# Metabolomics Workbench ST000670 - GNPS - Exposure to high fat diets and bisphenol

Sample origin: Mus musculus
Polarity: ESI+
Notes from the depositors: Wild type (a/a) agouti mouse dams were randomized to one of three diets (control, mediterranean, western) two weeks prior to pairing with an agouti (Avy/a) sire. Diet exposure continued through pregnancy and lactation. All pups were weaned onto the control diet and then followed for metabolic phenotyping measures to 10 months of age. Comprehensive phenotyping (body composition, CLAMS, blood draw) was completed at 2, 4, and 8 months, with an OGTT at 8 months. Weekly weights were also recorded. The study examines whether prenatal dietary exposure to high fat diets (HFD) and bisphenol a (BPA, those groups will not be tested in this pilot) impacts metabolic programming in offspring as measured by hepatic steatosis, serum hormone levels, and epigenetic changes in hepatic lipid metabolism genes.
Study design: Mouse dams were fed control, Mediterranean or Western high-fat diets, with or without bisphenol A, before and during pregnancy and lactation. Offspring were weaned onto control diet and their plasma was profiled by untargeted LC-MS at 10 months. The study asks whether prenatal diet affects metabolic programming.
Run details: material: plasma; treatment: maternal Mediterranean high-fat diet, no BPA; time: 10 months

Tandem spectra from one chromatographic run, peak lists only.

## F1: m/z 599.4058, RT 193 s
strong (>30%): 219.1743
medium (5-30%): 220.1772 221.1805 597.4003 599.4062
weak (<5%): 203.1427 580.3770 582.3773

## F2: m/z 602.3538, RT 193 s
strong (>30%): 602.3569
medium (5-30%): 219.1741 220.1784 599.4066 599.4633
weak (<5%): 166.0225 221.1802 384.1931 580.3716 582.3779 597.4022 600.4183

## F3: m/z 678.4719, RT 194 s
strong (>30%): 602.3551 678.4707
medium (5-30%): 184.0719 618.1827 629.4036 629.4710
weak (<5%): 334.3308 453.3502 559.1630 599.4122 602.4099 617.1802 647.4930 676.2880

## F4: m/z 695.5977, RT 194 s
strong (>30%): 351.3083 678.4682 695.6004
medium (5-30%): 184.0723 602.3546 618.1779 629.4034

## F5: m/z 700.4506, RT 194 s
strong (>30%): 351.3077 700.4542
medium (5-30%): 350.3055 356.2912 517.3864 641.3852 659.2892 678.4687 695.4791 695.6007
weak (<5%): 602.3637 618.1763 629.3948 695.3496

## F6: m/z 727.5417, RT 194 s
strong (>30%): 667.5179 719.5608
medium (5-30%): 327.2191 383.2509 443.2680 607.4956 727.5431
weak (<5%): 341.2351 345.2317 401.2560 659.2867 685.5272 700.4532

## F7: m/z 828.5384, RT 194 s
strong (>30%): 667.5186 828.5389
medium (5-30%): 184.0724 327.2214 341.2381 345.2319 383.2485 443.2671 607.4951 719.5590
weak (<5%): 359.2449 401.2560 685.5280 727.5326 727.5618 810.5222

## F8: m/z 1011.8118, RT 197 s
strong (>30%): 667.5182 1011.8120
medium (5-30%): 727.5388
weak (<5%): 401.2575 635.4922 653.5020 685.5288 951.7898

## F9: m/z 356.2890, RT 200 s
strong (>30%): 334.3105 356.2922
medium (5-30%): 317.2848
weak (<5%): 59.0625 74.0961 135.1155 149.1332 189.1602 226.2151 233.1581 240.2367 253.1466 275.2762 291.9903 296.3030 296.3318 299.2761 334.2121 335.1234 338.3063 339.1935 339.2273 339.3228

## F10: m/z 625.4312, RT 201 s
strong (>30%): 515.3109 574.3840 625.4303
medium (5-30%): 369.3346
weak (<5%): 146.9817 471.2835

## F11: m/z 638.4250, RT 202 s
strong (>30%): 574.3822 582.2819 625.4317 638.4254
medium (5-30%): 59.0617 165.0317 353.1859 354.1891 393.0867 515.3076 526.2231 581.2529 581.2825 621.3126 625.4704 636.2701
weak (<5%): 147.1165 165.0928 184.0700 297.1259 298.1299 328.3203 353.2135 356.2968 394.0853 525.1790 525.2178 534.3928 552.4005 565.2502 580.4156 582.3258 625.3074

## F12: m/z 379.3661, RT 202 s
strong (>30%): 89.0625 213.0947 361.3573 361.3809
medium (5-30%): 125.0121 127.0847 208.9654 236.1382

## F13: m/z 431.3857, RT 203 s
strong (>30%): 379.3646 431.3814
medium (5-30%): 95.0856 121.0996 123.1232 161.0414 163.1458 175.1420 179.0580 198.1857 209.1591 214.1808 226.1799 228.1934 244.1936 250.9729 361.3431 361.3528 361.3646 379.2069 379.2849
weak (<5%): 149.1372 161.0339 209.1725 228.2126 379.1954

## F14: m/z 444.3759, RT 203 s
strong (>30%): 59.0630 149.0220 391.2851 436.3419
medium (5-30%): 167.0365 184.0664 191.0778 261.1497 310.2104 361.3621 399.2424 431.1985 431.3231 431.3767 444.3808
weak (<5%): 102.1287 279.1597 358.0282 389.2340

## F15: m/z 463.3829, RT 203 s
strong (>30%): 177.0941 391.2835 436.3461 444.3732 445.3648 463.3779
medium (5-30%): 149.0222 167.0687 199.0689 279.1687 287.1974 328.2310 346.2310 385.3371 399.3215 399.3665 403.3661 427.2978 427.3532 431.3832 444.4066 447.0953
weak (<5%): 59.0705 167.0336 177.0861 184.0758 391.3168 399.3546 417.3710 436.3220 444.3347 446.2199

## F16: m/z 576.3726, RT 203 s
strong (>30%): 184.0725 552.4025
medium (5-30%): 369.3346 517.3162 534.3911
weak (<5%): 124.9990 531.2759

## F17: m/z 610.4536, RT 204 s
strong (>30%): 552.4038 590.3593
medium (5-30%): 184.0732 531.2844 534.3934 576.3899 610.4625
weak (<5%): 516.3138 517.3073 517.3275 565.2524

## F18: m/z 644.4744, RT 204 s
strong (>30%): 552.4032
medium (5-30%): 184.0722 459.2744 534.3918 565.2467 576.3987 590.3588 610.3067 610.4548 644.4826
weak (<5%): 177.0880 177.1037 531.2831 627.4222

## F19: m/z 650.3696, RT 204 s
strong (>30%): 552.4036 644.4819 650.3720
medium (5-30%): 459.2762 534.3342 565.2516 590.3550 610.3138
weak (<5%): 104.1065 177.0888 184.0733 219.1744 314.0654 371.2281 387.2776 487.2516 505.2612 517.3091 531.2794 552.4581 570.4555 575.3851 576.3913 590.4481 610.4510 627.4684 644.3485 644.3961 644.4403 644.5206

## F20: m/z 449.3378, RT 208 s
strong (>30%): 59.0622 449.3375
medium (5-30%): 363.2503
weak (<5%): 363.1468

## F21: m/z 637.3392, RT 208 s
strong (>30%): 578.4164
medium (5-30%): 184.0722 560.4088 581.2718
weak (<5%): 353.1884

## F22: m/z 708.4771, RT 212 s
strong (>30%): 616.1778 708.4838
medium (5-30%): 184.0724 557.1614 676.2312

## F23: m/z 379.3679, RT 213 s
strong (>30%): 149.0198 219.0551 279.0930
medium (5-30%): 154.0677 195.0168 195.0525 201.0465 205.0816 205.1015 232.9625 237.0966 279.1388 361.3551
weak (<5%): 127.0831 167.0341 174.9791 177.0069 177.0407

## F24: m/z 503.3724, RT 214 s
strong (>30%): 503.3708
medium (5-30%): 307.1061 363.1714 413.2664 419.2301 429.2413 475.2989 492.3988
weak (<5%): 185.1300 186.1327 251.0409 301.1466 323.2202 323.2328 327.2149 341.2366 345.2267 383.2408 383.2643 391.2828 391.3456 401.2671 413.2430 415.0914 419.0488 429.3156 429.3419 443.2845 443.3187 485.3624 492.2860

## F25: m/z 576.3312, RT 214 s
strong (>30%): 119.0843 531.2733 576.3310
medium (5-30%): 133.0634 397.1997 503.3707
weak (<5%): 135.0800 235.1469 243.1006 263.1287 307.1173 411.1815 419.2376 559.4762

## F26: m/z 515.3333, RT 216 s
strong (>30%): 478.3890 515.3351
medium (5-30%): 126.0218 391.2875 436.3390 453.3309 455.3457 471.3454 480.2789 498.2795 498.2957
weak (<5%): 125.1057 231.0983 337.2540 355.2295 478.3446

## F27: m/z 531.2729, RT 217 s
strong (>30%): 119.0850 531.2737
medium (5-30%): 133.0641 397.2014 411.1797 453.3289 471.3480 478.3988 480.2721 498.2822 515.3348
weak (<5%): 117.0666 135.0802 235.1502 243.1004 243.1185 263.1259 307.1201 355.2667 359.2924 455.3306 462.2686 478.3756 480.2883 498.3065 515.2147 515.4271

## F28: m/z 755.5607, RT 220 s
strong (>30%): 480.2773 498.2881 738.5323 755.5576
medium (5-30%): 126.0208 337.2510 355.2637 462.2670
weak (<5%): 319.2416 365.1371 490.3922 720.5231

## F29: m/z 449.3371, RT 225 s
strong (>30%): 59.0625 381.2974 449.3353

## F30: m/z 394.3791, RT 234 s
strong (>30%): 59.0624 381.3842
medium (5-30%): 149.0230 150.0256 151.0304 195.1211 319.2970 336.3266 374.2751 377.3320 381.2986 394.3769
weak (<5%): 152.0323 282.1653 319.3105 339.2189 381.3440

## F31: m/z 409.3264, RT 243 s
strong (>30%): 149.0225 150.0257 392.2857 409.3305
medium (5-30%): 71.0872 167.0335 168.0356 279.1633 280.1658
weak (<5%): 57.0715 113.1334 369.3320

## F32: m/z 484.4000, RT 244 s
strong (>30%): 484.3979
medium (5-30%): 403.3567 427.3555 444.3820 445.3537 461.3233 462.3255 462.3932 467.3198
weak (<5%): 101.0588 101.0653 137.0580 151.0732 159.1103 165.0902 167.0729 196.0941 218.0720 333.3156 341.2341 359.0366 399.3641 401.3046 403.3817 417.3285 418.3398 420.3629 427.3832 429.0859 430.3835 445.3667 455.3527 462.2286 467.3435 467.4028 482.8587

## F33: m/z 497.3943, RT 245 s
strong (>30%): 59.0628 484.3950 497.3931
medium (5-30%): 184.0725 403.3542 415.2696 444.3899 462.3875 484.1201 484.3136 484.3381
weak (<5%): 177.1247 185.0743 284.1855 427.3572 455.3505 462.3214 462.4015 467.2901 467.3161 479.3635 495.7679

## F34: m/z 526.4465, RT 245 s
strong (>30%): 88.1124 526.4444
medium (5-30%): 184.0724 327.2027 484.3936 497.2782 497.3439 497.3923
weak (<5%): 88.0771 104.1094 115.0774 133.0874 136.0867 185.0754 413.2630 415.2724 479.3280 484.3291 484.3701 484.4148 497.4185 497.4403 499.3695 508.3794 509.3912

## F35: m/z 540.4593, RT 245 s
strong (>30%): 526.3792 526.4448 540.4556
medium (5-30%): 102.1290 177.1003 327.1981 477.3802 484.4032 497.3414 497.3951 523.4111
weak (<5%): 184.0714 185.0763 230.9702 283.1787 301.0807 327.2112 454.2074 454.2586 477.3894 479.3203 484.3857 497.3719 508.3621 508.4687

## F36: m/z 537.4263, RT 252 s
strong (>30%): 537.4247
medium (5-30%): 59.0620
weak (<5%): 146.1539 147.0563 299.0577 385.2898 390.8663 391.2811 399.3081 403.3007 433.2680 435.2906 451.3021 477.2202 477.3189 479.3730 504.1128 519.3780 520.3807 535.6877 535.7255

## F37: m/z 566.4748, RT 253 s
strong (>30%): 369.3519 566.4774
medium (5-30%): 88.1126 479.3695 537.4285
weak (<5%): 147.1144 161.1320 175.1474 184.0726 189.1635 219.1698 243.2105 311.2863 368.1782 419.3501 425.3857 451.3026 507.2464 535.7059 537.3185 537.3390 548.3788 548.4097

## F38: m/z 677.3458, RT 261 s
strong (>30%): 602.4142 617.1780
medium (5-30%): 543.3420 616.1739 677.3455
weak (<5%): 59.0623 558.1678

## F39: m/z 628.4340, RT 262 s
strong (>30%): 606.4484 628.4349
medium (5-30%): 177.0906 569.3558 588.4420
weak (<5%): 104.1070 184.0724 334.2380 415.2332 423.3794 610.4407 611.4285

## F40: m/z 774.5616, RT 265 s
strong (>30%): 756.5534 774.5549
medium (5-30%): 184.0727 326.3413
weak (<5%): 563.5374 757.5809
